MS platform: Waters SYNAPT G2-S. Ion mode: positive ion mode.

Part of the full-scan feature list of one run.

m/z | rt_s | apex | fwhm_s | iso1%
284.815 | 572 | 9.2e2 | 40 | -
285.205 | 572 | 4.7e2 | 15 | -
361.238 | 572 | 3.6e2 | 60 | -
577.246 | 572 | 3.6e2 | 89 | -
398.242 | 572 | 3.5e2 | 76 | -
366.239 | 572 | 3.2e2 | 107 | -
166.110 | 572 | 2.9e2 | 33 | -
378.736 | 572 | 2.6e2 | 48 | -
141.066 | 572 | 2.6e2 | 37 | -
373.232 | 576 | 1.7e3 | 12 | -
445.169 | 576 | 1.5e3 | 15 | -
351.251 | 576 | 1.0e3 | 15 | -
319.261 | 576 | 8.8e2 | 15 | -
326.378 | 576 | 8.7e2 | 106 | -
239.089 | 576 | 6.8e2 | 109 | -
664.518 | 576 | 6.3e2 | 20 | 53
371.252 | 576 | 4.9e2 | 28 | -
301.159 | 576 | 4.4e2 | 40 | -
259.116 | 576 | 4.2e2 | 60 | -
707.487 | 576 | 3.9e2 | 28 | -
305.158 | 576 | 3.7e2 | 61 | -
242.846 | 576 | 3.5e2 | 36 | -
114.092 | 576 | 3.3e2 | 92 | -
509.199 | 576 | 3.3e2 | 104 | -
171.150 | 580 | 1.9e3 | 248 | -
256.264 | 580 | 1.9e3 | 20 | -
200.863 | 580 | 1.9e3 | 69 | -
427.303 | 580 | 1.6e3 | 32 | -
216.837 | 580 | 1.4e3 | 64 | -
199.181 | 580 | 1.2e3 | 207 | -
138.056 | 580 | 4.9e2 | 32 | -
152.022 | 580 | 4.7e2 | 73 | -
332.736 | 580 | 4.3e2 | 40 | -
362.763 | 580 | 4.0e2 | 41 | -
503.333 | 580 | 3.9e2 | 28 | -
377.324 | 580 | 3.8e2 | 28 | -
712.233 | 580 | 3.7e2 | 21 | -
533.220 | 580 | 3.7e2 | 79 | -
157.084 | 580 | 3.4e2 | 69 | -
358.746 | 580 | 3.1e2 | 36 | -
161.107 | 580 | 3.0e2 | 48 | -
302.080 | 580 | 2.8e2 | 40 | -
709.322 | 580 | 2.5e2 | 37 | -
623.290 | 580 | 2.5e2 | 20 | -
335.220 | 580 | 2.3e2 | 43 | -
705.132 | 584 | 2.3e3 | 21 | 42
148.113 | 584 | 1.5e3 | 238 | -
114.067 | 584 | 1.2e3 | 68 | -
353.209 | 584 | 1.1e3 | 16 | -
261.131 | 584 | 8.1e2 | 215 | -
300.788 | 584 | 6.9e2 | 48 | -
384.749 | 584 | 4.9e2 | 32 | -
180.114 | 584 | 4.7e2 | 120 | -
708.123 | 584 | 3.7e2 | 25 | -
218.836 | 584 | 3.6e2 | 36 | -
320.864 | 584 | 3.5e2 | 92 | -
430.389 | 584 | 3.2e2 | 40 | -
637.247 | 584 | 3.1e2 | 89 | -
164.129 | 584 | 2.8e2 | 143 | -
307.187 | 584 | 2.5e2 | 28 | -
684.200 | 589 | 1.7e3 | 28 | 57
501.375 | 589 | 1.1e3 | 35 | -
268.850 | 589 | 7.8e2 | 76 | -
471.328 | 589 | 7.1e2 | 20 | -
136.022 | 589 | 6.2e2 | 68 | -
252.876 | 589 | 5.6e2 | 51 | -
515.352 | 589 | 4.6e2 | 25 | -
160.097 | 589 | 4.4e2 | 56 | -
121.041 | 589 | 3.6e2 | 115 | -
107.061 | 589 | 3.4e2 | 32 | -
152.083 | 589 | 3.2e2 | 65 | -
282.222 | 592 | 2.4e3 | 36 | -
457.350 | 592 | 1.8e3 | 36 | -
270.279 | 592 | 1.6e3 | 16 | -
250.179 | 592 | 1.3e3 | 28 | -
353.268 | 592 | 8.6e2 | 20 | -
220.112 | 592 | 7.2e2 | 84 | -
368.776 | 592 | 6.3e2 | 40 | -
336.838 | 592 | 5.7e2 | 36 | -
206.877 | 592 | 5.2e2 | 51 | -
691.492 | 592 | 4.9e2 | 28 | -
245.136 | 592 | 3.5e2 | 112 | -
665.299 | 592 | 3.4e2 | 53 | -
725.299 | 592 | 3.2e2 | 23 | -
540.798 | 592 | 3.1e2 | 44 | -
187.126 | 597 | 1.4e3 | 133 | 18
341.245 | 597 | 1.3e3 | 12 | -
232.811 | 597 | 6.9e2 | 60 | -
352.804 | 597 | 6.6e2 | 36 | -
382.315 | 597 | 5.5e2 | 45 | -
316.762 | 597 | 5.2e2 | 40 | -
504.753 | 597 | 3.8e2 | 20 | -
375.250 | 597 | 3.0e2 | 33 | -
545.401 | 600 | 1.7e3 | 15 | -
179.064 | 600 | 1.1e3 | 148 | -
261.110 | 600 | 1.1e3 | 148 | -
243.121 | 600 | 7.9e2 | 184 | -
285.203 | 600 | 3.8e2 | 59 | -
343.171 | 600 | 2.8e2 | 76 | -
168.114 | 600 | 2.6e2 | 28 | -
385.271 | 604 | 1.8e3 | 20 | -
301.076 | 604 | 1.5e3 | 93 | -
361.147 | 604 | 1.5e3 | 187 | 23
311.126 | 604 | 1.3e3 | 28 | -
352.811 | 604 | 6.2e2 | 48 | -
326.886 | 604 | 6.1e2 | 84 | -
343.133 | 604 | 5.6e2 | 48 | -
331.210 | 604 | 5.1e2 | 140 | -
303.105 | 604 | 4.6e2 | 65 | -
284.812 | 604 | 4.4e2 | 35 | -
259.153 | 604 | 4.0e2 | 40 | -
347.131 | 604 | 3.9e2 | 84 | -
280.097 | 604 | 3.8e2 | 84 | -
327.381 | 604 | 3.3e2 | 88 | -
565.235 | 604 | 3.1e2 | 76 | -
185.889 | 604 | 2.9e2 | 52 | -
329.231 | 604 | 2.7e2 | 115 | -
559.093 | 604 | 2.3e2 | 45 | -
379.118 | 604 | 2.0e2 | 25 | -
166.084 | 609 | 1.7e3 | 68 | -
377.208 | 609 | 1.4e3 | 23 | -
182.058 | 609 | 1.2e3 | 40 | -
327.101 | 609 | 1.1e3 | 20 | -
335.126 | 609 | 1.1e3 | 72 | -
405.173 | 609 | 1.0e3 | 64 | -
236.168 | 609 | 9.7e2 | 64 | -
194.118 | 609 | 8.4e2 | 35 | -
150.103 | 609 | 8.0e2 | 207 | -
343.075 | 609 | 5.9e2 | 23 | -
231.122 | 609 | 5.2e2 | 76 | -
359.106 | 609 | 4.2e2 | 23 | -
373.218 | 609 | 4.0e2 | 40 | -
104.071 | 609 | 3.9e2 | 107 | -
192.113 | 609 | 3.7e2 | 72 | -
705.506 | 609 | 3.3e2 | 23 | -
681.270 | 609 | 3.2e2 | 40 | -
120.082 | 609 | 3.2e2 | 56 | -
259.080 | 609 | 2.7e2 | 64 | -
385.178 | 609 | 2.3e2 | 28 | -
357.112 | 609 | 2.2e2 | 24 | -
132.081 | 609 | 2.2e2 | 35 | -
201.111 | 612 | 4.5e2 | 68 | -
336.839 | 612 | 4.2e2 | 40 | -
258.280 | 612 | 3.9e2 | 123 | -
262.180 | 612 | 3.8e2 | 68 | -
182.191 | 612 | 2.7e2 | 64 | -
176.082 | 612 | 2.5e2 | 20 | -
273.095 | 617 | 2.0e3 | 238 | -
245.100 | 617 | 9.6e2 | 100 | -
139.098 | 617 | 5.0e2 | 163 | -
137.071 | 617 | 5.0e2 | 120 | -
247.167 | 617 | 3.9e2 | 76 | -
163.123 | 617 | 3.5e2 | 96 | -
126.111 | 617 | 2.0e2 | 72 | -
239.151 | 617 | 1.8e2 | 28 | -
127.088 | 617 | 1.8e2 | 33 | -
471.364 | 620 | 1.2e3 | 25 | -
383.315 | 620 | 1.0e3 | 16 | -
201.074 | 620 | 1.0e3 | 191 | -
257.136 | 620 | 1.0e3 | 132 | -
284.295 | 620 | 7.5e2 | 16 | -
189.115 | 620 | 6.2e2 | 28 | -
255.121 | 620 | 4.3e2 | 104 | -
787.585 | 620 | 3.1e2 | 39 | -
108.081 | 620 | 2.5e2 | 92 | -
588.711 | 620 | 2.3e2 | 48 | -
165.114 | 625 | 8.3e2 | 159 | -
359.203 | 625 | 4.2e2 | 64 | -
284.825 | 625 | 3.8e2 | 36 | -
384.753 | 625 | 3.1e2 | 28 | -
308.207 | 625 | 2.2e2 | 24 | -
333.152 | 628 | 6.5e2 | 76 | -
230.248 | 628 | 6.2e2 | 128 | -
222.850 | 628 | 4.4e2 | 104 | -
549.194 | 628 | 3.4e2 | 183 | -
274.097 | 628 | 3.0e2 | 56 | -
204.150 | 628 | 2.8e2 | 60 | -
498.899 | 628 | 2.4e2 | 28 | -
572.746 | 628 | 2.3e2 | 28 | -
368.784 | 628 | 1.5e2 | 39 | -
175.132 | 632 | 5.2e2 | 84 | -
218.109 | 632 | 4.9e2 | 72 | -
167.080 | 632 | 3.7e2 | 72 | -
682.798 | 632 | 3.5e2 | 16 | -
398.241 | 632 | 3.2e2 | 183 | -
165.139 | 632 | 3.1e2 | 68 | -
175.098 | 632 | 2.9e2 | 44 | -
610.189 | 632 | 2.8e2 | 24 | -
698.769 | 632 | 2.3e2 | 23 | -
166.122 | 632 | 2.0e2 | 61 | -
187.127 | 636 | 1.2e3 | 60 | 23
218.106 | 636 | 4.4e2 | 56 | -
240.003 | 636 | 3.9e2 | 84 | -
327.250 | 636 | 1.7e2 | 31 | -
529.406 | 640 | 1.3e3 | 28 | -
410.850 | 640 | 5.3e2 | 41 | -
384.845 | 640 | 4.7e2 | 131 | -
352.897 | 640 | 2.9e2 | 96 | -
292.075 | 640 | 2.5e2 | 20 | -
175.086 | 640 | 2.1e2 | 31 | -
215.126 | 645 | 2.4e3 | 248 | -
273.167 | 645 | 1.9e3 | 243 | -
429.241 | 645 | 1.7e3 | 49 | -
188.120 | 645 | 3.1e2 | 39 | -
155.118 | 645 | 2.9e2 | 44 | -
206.130 | 645 | 2.6e2 | 44 | -
493.225 | 645 | 2.5e2 | 48 | -
761.565 | 645 | 2.5e2 | 28 | -
182.130 | 645 | 2.3e2 | 51 | -
230.144 | 648 | 7.7e2 | 155 | -
152.119 | 648 | 6.5e2 | 236 | -
187.099 | 648 | 4.5e2 | 23 | -
161.108 | 648 | 3.8e2 | 80 | -
174.082 | 648 | 3.7e2 | 123 | -
231.099 | 648 | 2.3e2 | 48 | -
168.081 | 648 | 2.0e2 | 28 | -
831.683 | 648 | 1.9e2 | 31 | -
190.913 | 653 | 6.9e2 | 36 | -
215.090 | 653 | 6.3e2 | 76 | -
268.851 | 653 | 4.7e2 | 52 | -
582.863 | 653 | 4.5e2 | 28 | -
598.841 | 653 | 4.2e2 | 28 | -
304.300 | 653 | 3.3e2 | 59 | -
452.835 | 653 | 3.3e2 | 31 | -
294.938 | 653 | 3.0e2 | 51 | -
595.231 | 653 | 2.5e2 | 31 | -
638.215 | 656 | 1.9e3 | 12 | 44
338.342 | 656 | 1.4e3 | 28 | -
135.003 | 656 | 3.8e2 | 104 | -
206.877 | 656 | 3.7e2 | 44 | -
436.857 | 656 | 3.7e2 | 87 | -
259.094 | 656 | 2.5e2 | 95 | -
705.129 | 656 | 2.1e2 | 39 | -
255.977 | 656 | 2.0e2 | 39 | -
441.297 | 660 | 1.9e3 | 20 | -
178.134 | 660 | 4.3e2 | 135 | -
313.236 | 660 | 3.2e2 | 131 | -
302.079 | 660 | 3.0e2 | 63 | -
191.119 | 660 | 2.3e2 | 24 | -
309.206 | 660 | 2.1e2 | 31 | -
133.087 | 660 | 2.0e2 | 20 | -
536.169 | 660 | 2.0e2 | 56 | -
380.899 | 660 | 2.0e2 | 59 | -
457.271 | 664 | 2.4e3 | 23 | 23
149.083 | 664 | 4.6e2 | 235 | -
190.134 | 664 | 4.1e2 | 79 | -
229.105 | 664 | 3.6e2 | 115 | -
593.218 | 664 | 2.4e2 | 63 | -
190.097 | 664 | 2.3e2 | 52 | -
200.185 | 664 | 2.2e2 | 52 | -
241.107 | 664 | 2.1e2 | 36 | -
202.134 | 664 | 2.1e2 | 21 | -
333.336 | 664 | 1.6e2 | 20 | -
224.030 | 668 | 6.0e2 | 228 | -
215.092 | 668 | 4.5e2 | 20 | -
155.155 | 668 | 3.7e2 | 31 | -
276.871 | 668 | 3.4e2 | 31 | -
175.099 | 668 | 3.0e2 | 72 | -
587.246 | 668 | 2.8e2 | 49 | -
302.926 | 668 | 2.2e2 | 44 | -
370.868 | 668 | 1.9e2 | 21 | -
122.097 | 672 | 1.1e3 | 231 | -
274.173 | 672 | 3.3e2 | 36 | -
566.891 | 672 | 2.5e2 | 95 | -
430.391 | 672 | 1.9e2 | 31 | -
363.107 | 672 | 1.8e2 | 48 | -
181.113 | 676 | 2.3e2 | 28 | -
207.149 | 676 | 1.8e2 | 59 | -
377.179 | 676 | 1.8e2 | 24 | -
301.161 | 681 | 5.4e2 | 36 | -
342.859 | 681 | 4.9e2 | 36 | -
335.124 | 681 | 4.5e2 | 95 | -
834.738 | 681 | 3.6e2 | 48 | -
167.079 | 681 | 3.6e2 | 28 | -
350.255 | 681 | 3.0e2 | 20 | -
100.077 | 681 | 2.6e2 | 124 | -
160.096 | 681 | 1.6e2 | 39 | -
174.103 | 684 | 3.2e2 | 139 | -
127.087 | 684 | 2.9e2 | 51 | -
698.767 | 684 | 2.8e2 | 20 | -
417.116 | 684 | 2.6e2 | 83 | -
126.067 | 684 | 2.4e2 | 123 | -
361.245 | 684 | 2.3e2 | 47 | -
360.363 | 684 | 1.9e2 | 39 | -
663.453 | 687 | 2.2e3 | 23 | -
139.123 | 687 | 5.6e2 | 20 | -
315.178 | 687 | 5.5e2 | 160 | -
151.124 | 687 | 4.7e2 | 159 | -
244.924 | 687 | 4.2e2 | 83 | -
725.292 | 687 | 3.4e2 | 36 | -
444.243 | 687 | 2.7e2 | 24 | -
449.193 | 687 | 2.1e2 | 36 | -
530.853 | 692 | 3.7e2 | 120 | -
180.066 | 692 | 2.5e2 | 72 | -
782.723 | 692 | 1.9e2 | 36 | -
301.167 | 695 | 3.7e2 | 36 | -
533.220 | 695 | 3.6e2 | 36 | -
377.209 | 695 | 3.4e2 | 71 | -
558.096 | 695 | 3.1e2 | 115 | -
156.043 | 695 | 3.1e2 | 52 | -
255.123 | 695 | 3.1e2 | 59 | -
166.135 | 695 | 2.8e2 | 142 | -
724.778 | 695 | 2.4e2 | 51 | -
166.952 | 695 | 2.1e2 | 67 | -
203.129 | 695 | 2.0e2 | 36 | -
391.156 | 695 | 1.9e2 | 23 | -
494.805 | 700 | 5.4e2 | 47 | -
136.049 | 700 | 3.0e2 | 83 | -
740.759 | 700 | 2.3e2 | 32 | -
326.376 | 704 | 7.3e2 | 39 | -
485.302 | 704 | 6.4e2 | 24 | -
373.219 | 704 | 4.9e2 | 28 | -
610.176 | 704 | 3.7e2 | 36 | -
126.111 | 704 | 2.7e2 | 68 | -
262.114 | 704 | 2.6e2 | 28 | -
156.081 | 704 | 2.4e2 | 28 | -
317.048 | 704 | 2.1e2 | 36 | -
204.114 | 704 | 2.0e2 | 36 | -
138.103 | 708 | 1.1e3 | 227 | -
598.839 | 708 | 4.6e2 | 44 | -
187.096 | 708 | 4.1e2 | 108 | -
750.788 | 708 | 3.7e2 | 36 | -
292.072 | 708 | 3.6e2 | 62 | -
396.873 | 708 | 3.4e2 | 111 | -
315.173 | 708 | 3.0e2 | 41 | -
232.143 | 708 | 2.0e2 | 31 | -
537.166 | 708 | 1.9e2 | 36 | -
616.809 | 708 | 1.7e2 | 28 | -
656.794 | 712 | 2.9e2 | 47 | -
266.843 | 712 | 2.9e2 | 111 | -
283.225 | 712 | 2.7e2 | 128 | -
414.215 | 712 | 2.5e2 | 111 | -
121.040 | 712 | 2.4e2 | 51 | -
808.741 | 712 | 2.1e2 | 32 | -
205.134 | 712 | 2.1e2 | 39 | -
140.082 | 715 | 2.0e2 | 20 | -
188.119 | 715 | 1.7e2 | 20 | -
111.092 | 720 | 7.9e2 | 202 | -
167.119 | 720 | 5.7e2 | 28 | -
164.119 | 720 | 5.6e2 | 95 | -
126.080 | 720 | 2.5e2 | 44 | -
259.079 | 720 | 2.4e2 | 39 | -
274.166 | 720 | 2.4e2 | 36 | -
290.849 | 720 | 2.3e2 | 41 | -
181.117 | 720 | 2.1e2 | 47 | -
159.093 | 720 | 1.9e2 | 39 | -
109.077 | 723 | 8.1e2 | 251 | -
152.023 | 723 | 2.9e2 | 100 | -
520.820 | 723 | 2.1e2 | 108 | -
840.687 | 723 | 1.5e2 | 39 | -
846.694 | 723 | 1.5e2 | 24 | -
758.223 | 728 | 4.9e2 | 20 | -
154.098 | 728 | 2.8e2 | 80 | -
189.053 | 728 | 2.5e2 | 75 | -
301.139 | 728 | 2.4e2 | 44 | -
352.900 | 728 | 2.1e2 | 24 | -
233.078 | 731 | 7.8e2 | 231 | -
779.146 | 731 | 7.4e2 | 16 | 50
139.124 | 731 | 6.9e2 | 36 | -
759.222 | 731 | 5.0e2 | 20 | -
245.115 | 731 | 3.3e2 | 88 | -
271.117 | 731 | 2.3e2 | 33 | -
168.139 | 731 | 1.9e2 | 31 | -
275.891 | 731 | 1.5e2 | 32 | -
133.088 | 731 | 1.4e2 | 32 | -
174.128 | 736 | 1.1e3 | 240 | -
262.182 | 736 | 2.9e2 | 32 | -
714.749 | 736 | 2.7e2 | 64 | -
149.025 | 736 | 2.2e2 | 35 | -
377.180 | 736 | 2.0e2 | 35 | -
604.780 | 736 | 1.8e2 | 67 | -
137.108 | 739 | 8.5e2 | 240 | -
817.671 | 739 | 3.3e2 | 23 | -
138.092 | 739 | 3.2e2 | 178 | -
114.091 | 739 | 2.6e2 | 28 | -
181.109 | 739 | 2.4e2 | 64 | -
220.144 | 739 | 2.2e2 | 24 | -
177.139 | 739 | 2.0e2 | 44 | -
357.146 | 743 | 6.6e2 | 23 | -
220.112 | 743 | 5.4e2 | 20 | -
376.217 | 743 | 4.5e2 | 48 | -
190.097 | 743 | 3.5e2 | 56 | -
206.886 | 743 | 3.4e2 | 75 | -
802.804 | 743 | 2.9e2 | 31 | -
400.216 | 743 | 2.6e2 | 60 | -
121.077 | 743 | 2.6e2 | 67 | -
206.129 | 743 | 2.5e2 | 75 | -
391.157 | 743 | 2.1e2 | 35 | -
553.225 | 743 | 1.4e2 | 33 | -
505.168 | 748 | 3.8e2 | 39 | -
188.119 | 748 | 2.9e2 | 39 | -
368.425 | 748 | 2.8e2 | 75 | -
231.119 | 748 | 2.6e2 | 39 | -
124.076 | 748 | 2.6e2 | 123 | -
118.066 | 748 | 2.0e2 | 36 | -
267.099 | 748 | 1.7e2 | 28 | -
153.103 | 751 | 4.3e2 | 83 | -
430.244 | 751 | 3.6e2 | 59 | -
152.082 | 751 | 3.1e2 | 92 | -
262.179 | 751 | 2.9e2 | 111 | -
